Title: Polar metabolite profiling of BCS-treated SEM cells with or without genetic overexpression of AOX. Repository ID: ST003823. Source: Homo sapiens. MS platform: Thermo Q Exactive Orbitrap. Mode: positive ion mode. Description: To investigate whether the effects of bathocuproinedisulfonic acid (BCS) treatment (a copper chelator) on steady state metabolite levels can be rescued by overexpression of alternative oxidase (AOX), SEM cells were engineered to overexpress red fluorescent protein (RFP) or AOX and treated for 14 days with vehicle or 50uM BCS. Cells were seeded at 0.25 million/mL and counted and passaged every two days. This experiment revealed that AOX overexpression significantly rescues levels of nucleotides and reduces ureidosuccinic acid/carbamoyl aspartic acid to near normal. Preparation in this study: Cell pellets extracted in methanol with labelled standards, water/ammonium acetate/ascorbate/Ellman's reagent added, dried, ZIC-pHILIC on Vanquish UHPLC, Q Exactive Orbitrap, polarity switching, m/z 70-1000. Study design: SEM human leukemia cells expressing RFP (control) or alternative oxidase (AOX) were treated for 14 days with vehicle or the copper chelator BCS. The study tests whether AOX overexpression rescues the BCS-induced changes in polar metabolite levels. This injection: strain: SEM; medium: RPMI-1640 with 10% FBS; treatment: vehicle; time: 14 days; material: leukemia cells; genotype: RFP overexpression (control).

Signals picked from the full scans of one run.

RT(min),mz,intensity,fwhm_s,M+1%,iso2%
8.37,162.076,1.4e5,26,-,-
8.37,129.138,1.3e5,47,-,-
8.37,319.062,1.3e5,12,-,-
8.37,189.985,1.3e5,12,-,-
8.37,362.064,1.3e5,9,-,-
8.37,200.037,1.1e5,26,-,-
8.37,174.076,1.0e5,18,-,-
8.37,147.076,9.5e4,29,-,-
8.37,220.081,9.5e4,13,-,-
8.37,137.071,9.0e4,26,-,-
8.37,143.045,7.5e4,21,-,-
8.37,284.097,7.4e4,24,-,-
8.37,472.237,6.9e4,11,-,-
8.37,208.081,6.7e4,15,-,-
8.39,319.075,5.0e5,9,-,-
8.39,410.071,3.9e5,11,-,-
8.39,246.000,3.4e5,21,-,-
8.39,148.097,2.9e5,11,-,-
8.39,134.081,2.7e5,12,-,-
8.39,259.092,2.7e5,12,-,-
8.39,192.086,2.4e5,11,-,-
8.39,146.081,1.4e5,18,-,-
8.39,295.112,1.4e5,26,-,-
8.39,236.149,1.2e5,12,-,-
8.39,406.130,1.2e5,13,-,-
8.39,409.075,1.0e5,9,-,-
8.39,184.073,9.2e4,21,-,-
8.39,155.070,7.5e4,35,-,-
8.39,432.053,7.0e4,9,-,-
8.39,319.123,6.5e4,8,-,-
8.39,415.027,6.4e4,9,-,-
8.42,258.109,4.0e5,12,-,-
8.42,196.073,1.9e5,14,-,-
8.42,230.113,7.6e4,27,-,-
8.44,302.097,1.6e5,15,-,-
8.47,666.128,1.1e5,12,-,-
8.47,291.068,8.4e4,15,-,-
8.47,261.120,4.4e4,9,-,-
8.47,186.149,3.9e4,8,-,-
8.49,314.083,2.4e5,11,-,-
8.49,322.105,1.2e5,14,-,-
8.52,231.097,5.9e5,9,-,-
8.52,192.108,3.7e5,6,-,-
8.52,247.139,2.9e5,14,-,-
8.52,182.081,2.3e5,6,-,-
8.52,123.988,2.0e5,12,-,-
8.52,162.112,1.4e5,8,-,-
8.52,70.065,1.3e5,6,-,-
8.52,201.087,1.1e5,12,-,-
8.52,445.976,6.1e4,24,-,-
8.52,167.081,6.0e4,23,-,-
8.52,143.995,5.8e4,12,-,-
8.52,146.117,5.7e4,9,-,-
8.52,166.086,5.3e4,12,-,-
8.52,156.102,4.6e4,21,-,-
8.52,89.071,3.8e4,15,-,-
8.54,219.097,3.0e5,12,-,-
8.54,185.963,1.7e5,15,-,-
8.54,346.123,4.7e4,8,-,-
8.54,565.996,4.4e4,8,-,-
8.57,205.118,1.3e5,11,-,-
8.57,164.067,1.2e5,29,-,-
8.59,191.102,1.6e5,11,-,-
8.59,185.055,1.3e5,11,-,-
8.59,225.048,1.2e5,9,-,-
8.59,327.102,1.1e5,9,-,-
8.59,187.107,9.6e4,12,-,-
8.62,332.094,2.3e5,12,-,-
8.62,274.091,1.7e5,18,-,-
8.62,311.107,1.3e5,11,-,-
8.62,367.091,1.1e5,24,-,-
8.62,255.008,8.1e4,21,-,-
8.62,120.070,7.7e4,6,-,-
8.62,198.042,5.1e4,8,-,-
8.62,261.242,4.0e4,21,-,-
8.65,88.112,3.2e5,15,-,-
8.65,310.112,3.2e5,14,-,-
8.65,124.072,1.8e5,11,-,-
8.65,196.064,1.7e5,9,-,-
8.65,292.102,1.6e5,15,-,-
8.65,177.159,1.5e5,42,-,-
8.65,162.997,5.9e4,17,-,-
8.65,328.113,5.8e4,7,-,-
8.65,214.180,5.7e4,30,-,-
8.65,164.143,4.9e4,24,-,-
8.65,277.200,4.4e4,21,-,-
8.65,310.221,4.3e4,12,-,-
8.65,234.982,4.2e4,16,-,-
8.67,235.169,5.9e4,29,-,-
8.67,79.021,5.2e4,20,-,-
8.67,274.273,4.9e4,17,-,-
8.67,186.196,4.0e4,21,-,-
8.69,132.059,3.1e5,16,-,-
8.69,132.059,1.6e5,7,-,-
8.69,293.010,9.9e4,7,-,-
8.69,211.018,9.2e4,13,-,-
8.69,537.165,6.3e4,26,-,-
8.69,377.164,4.8e4,29,-,-
8.69,403.303,4.5e4,24,-,-
8.69,207.123,4.1e4,20,-,-
